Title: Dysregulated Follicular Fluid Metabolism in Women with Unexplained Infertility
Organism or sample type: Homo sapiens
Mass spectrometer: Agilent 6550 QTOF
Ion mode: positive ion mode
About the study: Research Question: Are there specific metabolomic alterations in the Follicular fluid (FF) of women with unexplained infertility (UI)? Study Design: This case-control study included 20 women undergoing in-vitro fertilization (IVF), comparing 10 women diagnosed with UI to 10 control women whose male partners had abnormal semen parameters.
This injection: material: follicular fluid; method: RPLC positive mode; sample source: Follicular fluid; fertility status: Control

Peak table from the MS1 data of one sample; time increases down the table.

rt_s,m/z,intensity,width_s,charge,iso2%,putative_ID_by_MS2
657,782.5619,1.6e6,26,1,-,
657,806.5619,5.5e5,29,1,-,
666,766.5636,3.5e4,44,1,-,PC O-36:5; C44H80NO7P [M+H]+
670,784.5760,4.8e5,46,1,-,
673,792.5788,1.9e4,53,1,-,C46H83NO7P+
676,768.5798,5.6e4,44,1,-,
676,742.5644,2.2e4,56,1,-,
684,760.5767,5.5e5,53,1,-,PC 34:1; C42H82NO8P [M+H]+
684,734.5604,3.3e4,43,1,11,
689,794.5962,5.8e4,43,1,-,PC O-38:5; C46H84NO7P [M+H]+
689,744.5797,2.9e4,50,1,-,
689,757.6121,2.2e4,40,-,-,
692,810.5937,7.3e5,33,1,-,PC 38:4; C46H84NO8P [M+H]+
692,834.5921,1.8e5,33,1,-,
696,786.5934,1.5e6,30,1,-,PC 36:2; C44H84NO8P [M+H]+
696,836.6050,7.7e4,30,1,-,
696,746.5964,3.2e4,33,1,21,
696,820.6110,3.2e4,33,1,-,
696,770.5948,3.0e4,43,1,-,
696,783.6238,2.2e4,15,-,-,
699,812.6079,5.1e5,26,1,-,PC 38:3; C46H86NO8P [M+H]+
699,796.6123,1.2e5,26,1,30,
699,762.5873,8.5e4,36,1,7,
699,809.6428,8.0e4,39,-,-,
699,838.6220,5.5e4,23,1,24,
699,822.6273,5.4e4,29,1,-,
699,772.6107,3.9e4,23,-,-,
704,811.6605,1.0e6,26,1,-,SM 42:3;O2; C47H91N2O6P [M+H]+
704,785.6457,5.7e5,29,-,-,SM 40:2;O2; C45H89N2O6P [M+H]+
704,759.6279,1.9e5,31,-,-,
704,824.6436,1.1e5,23,1,-,PC O-40:4; C48H90NO7P [M+H]+
704,848.6429,8.1e4,21,1,-,PC O-42:6; C50H90NO7P [M+H]+
704,833.6404,2.1e4,38,-,-,
704,807.6215,1.7e4,44,-,-,
704,872.6418,1.5e4,23,1,-,
706,876.6754,2.1e5,28,1,-,
706,799.6603,2.1e5,25,1,-,SM 41:2;O2; C46H91N2O6P [M+H]+
706,850.6588,1.2e5,22,1,-,PC O-42:5; C50H92NO7P [M+H]+
706,773.6421,6.2e4,22,1,15,
706,874.6583,5.0e4,22,1,-,
706,184.0706,4.0e4,28,-,-,C5H15NO4P+
706,900.6742,3.5e4,31,1,-,
706,844.7282,2.4e4,13,1,-,
706,820.7278,2.4e4,16,1,-,
706,822.7431,2.0e4,19,1,-,
706,367.3306,1.8e4,22,1,-,
709,813.6761,2.2e6,31,1,-,SM 42:2;O2; C47H93N2O6P [M+H]+
709,787.6605,9.9e5,31,1,13,
709,872.7614,3.1e5,17,1,-,
709,924.7914,1.7e5,20,1,-,
709,852.6745,1.0e5,34,1,-,PC O-42:4; C50H94NO7P [M+H]+
709,896.7597,8.5e4,14,1,-,
709,846.7445,7.5e4,16,1,-,
709,922.7745,4.8e4,17,1,-,
709,870.7439,4.5e4,16,1,-,
709,690.6093,2.6e4,41,1,-,
709,920.7587,1.9e4,14,1,-,
709,894.7425,1.5e4,16,1,-,
713,900.7931,6.3e5,26,1,-,
713,898.7762,2.1e5,17,1,-,
713,878.6914,1.8e5,41,1,-,PC O-44:5; C52H96NO7P [M+H]+
713,848.7602,1.0e5,17,1,-,
713,902.6913,3.9e4,41,-,-,
713,886.7753,3.4e4,20,1,-,
713,948.7900,3.3e4,23,1,-,
713,827.6842,2.7e4,38,1,-,
713,855.7244,2.7e4,17,1,-,
713,695.5653,2.4e4,44,1,-,
713,912.7892,1.8e4,26,1,-,
715,874.7770,4.6e5,23,1,-,
715,926.8075,2.8e5,27,1,-,
715,801.6758,2.7e5,38,1,11,
715,850.7745,5.7e4,26,1,27,
715,601.5111,3.2e4,18,1,-,
715,575.4957,3.1e4,18,1,-,
715,857.7450,2.2e4,15,1,-,
718,902.8082,9.5e5,30,1,-,
718,876.7921,4.1e5,27,1,-,
718,888.7906,5.2e4,27,1,-,
718,950.8052,5.0e4,27,1,-,
718,577.5113,4.2e4,18,1,13,
718,881.7380,3.9e4,18,1,-,
718,905.7316,3.1e4,17,-,-,
718,603.5260,2.7e4,18,1,20,
722,815.6914,9.3e5,45,1,11,SM 42:1;O2; C47H95N2O6P [M+H]+
722,904.8232,7.2e5,24,1,18,
722,928.8231,4.0e5,24,1,-,
722,878.8060,1.9e5,21,1,16,
722,952.8211,6.8e4,21,1,-,
722,890.8053,4.2e4,21,1,25,
722,854.6891,4.1e4,39,-,-,
722,916.8205,3.0e4,24,1,-,
722,914.8046,2.6e4,27,1,-,
722,907.7544,1.8e4,12,-,-,
722,976.8191,1.7e4,27,1,-,
725,369.3477,8.0e5,39,1,3,
725,930.8381,3.2e5,18,1,-,
725,954.8360,6.1e4,18,1,-,
725,904.7086,4.3e4,40,-,-,
725,978.8345,1.9e4,22,1,-,
725,980.8501,1.7e4,22,1,-,
725,918.8343,1.7e4,22,1,26,
727,671.5659,8.7e4,30,1,17,
727,835.6563,6.7e4,63,1,-,
727,906.7256,2.1e4,49,-,-,
727,829.6989,1.5e4,68,1,-,
730,666.6102,7.6e4,40,1,13,
733,540.5284,5.2e4,71,1,-,
733,856.7047,1.6e4,54,1,24,
737,694.6430,4.4e5,38,1,12,
737,718.6421,1.8e5,44,1,18,
737,837.6718,6.6e4,51,1,-,
737,512.4971,4.2e4,71,1,-,
737,680.6256,4.0e4,34,1,15,
737,568.5596,2.1e4,64,1,8,
737,742.6402,1.9e4,54,1,24,
743,460.2638,9.3e4,141,1,-,
746,682.3556,7.3e4,90,-,-,
746,415.2060,2.1e4,108,-,-,
749,315.2278,4.8e4,65,1,-,
749,274.2701,2.1e4,288,-,-,
752,286.1398,1.8e4,72,-,-,
759,683.3582,2.5e4,90,1,-,
815,118.0850,2.0e4,129,-,-,
834,299.1349,7.5e4,279,1,-,
871,804.5422,1.6e4,249,-,-,C46H79NO8P+
890,832.5736,1.7e4,249,-,-,
910,311.2285,1.5e4,264,-,-,
912,813.6104,3.9e4,225,-,-,
912,780.5432,3.5e4,253,1,-,C42H80NNaO8P+
916,807.5644,1.0e5,217,-,-,
921,783.5653,2.1e5,217,-,-,
924,814.6191,1.8e4,222,-,-,
928,806.5615,2.1e5,217,-,-,C46H80NO8P [M+H]+
932,782.5625,4.6e5,217,-,-,
932,784.5766,2.9e5,214,-,-,
951,611.6201,2.2e4,249,-,-,
963,583.5889,2.2e4,253,-,-,
971,102.1262,2.8e4,254,1,-,
971,708.5028,2.2e4,278,-,-,
974,582.5861,6.2e4,253,-,-,C36H76N3O2+
974,610.6172,5.4e4,249,-,-,
983,537.5291,1.2e5,269,1,6,
983,565.5599,8.0e4,273,1,8,
996,158.1512,3.6e4,37,1,-,
996,464.3673,2.0e4,266,1,-,
996,436.3364,1.6e4,272,1,-,
999,609.2740,2.3e5,60,1,6,C33H41N2O9+
999,338.3371,1.1e5,28,1,4,
999,585.2636,1.0e5,276,1,6,
999,584.2550,2.4e4,25,-,-,
999,383.3943,2.3e4,89,1,-,
1003,812.6600,3.5e4,20,-,-,
1003,475.2909,2.7e4,15,1,-,
1006,703.5675,1.7e5,23,1,10,
1006,701.5507,2.4e4,23,1,-,SM 34:2;O2; C39H77N2O6P [M+H]+
1006,731.5970,1.6e4,20,1,13,
1015,524.3657,5.5e5,21,1,4,LPC 18:0; C26H54NO7P [M+H]+
1019,496.3346,2.0e6,21,1,4,LPC 16:0; C24H50NO7P [M+H]+
1019,520.3346,4.9e5,16,1,-,
1019,522.3493,2.9e5,21,1,-,LPC 18:1; C26H52NO7P [M+H]+
1019,544.3335,1.8e5,21,1,-,C26H52NNaO7P+
1019,546.3473,6.8e4,21,1,-,
1019,518.3155,6.2e4,21,1,-,C24H50NNaO7P+
1019,568.3328,5.2e4,21,1,21,C28H52NNaO7P+
1019,702.2309,4.2e4,16,1,93,
1019,494.3175,3.3e4,21,1,-,
1019,104.1056,2.9e4,21,1,-,
1019,585.2211,2.7e4,16,1,33,
1019,542.3154,1.8e4,21,1,-,
1019,468.3021,1.7e4,25,1,-,LPC 14:0; C22H46NO7P [M+H]+
1019,482.3539,1.7e4,21,1,-,
1019,480.3381,1.7e4,21,1,-,
1047,177.0672,4.7e4,32,1,-,
1047,119.0263,2.5e4,32,1,53,
1050,179.0634,8.2e4,32,1,10,
1053,198.9985,3.1e4,43,-,-,
1053,197.0026,1.9e4,44,-,-,
1053,257.0400,1.8e4,47,-,-,
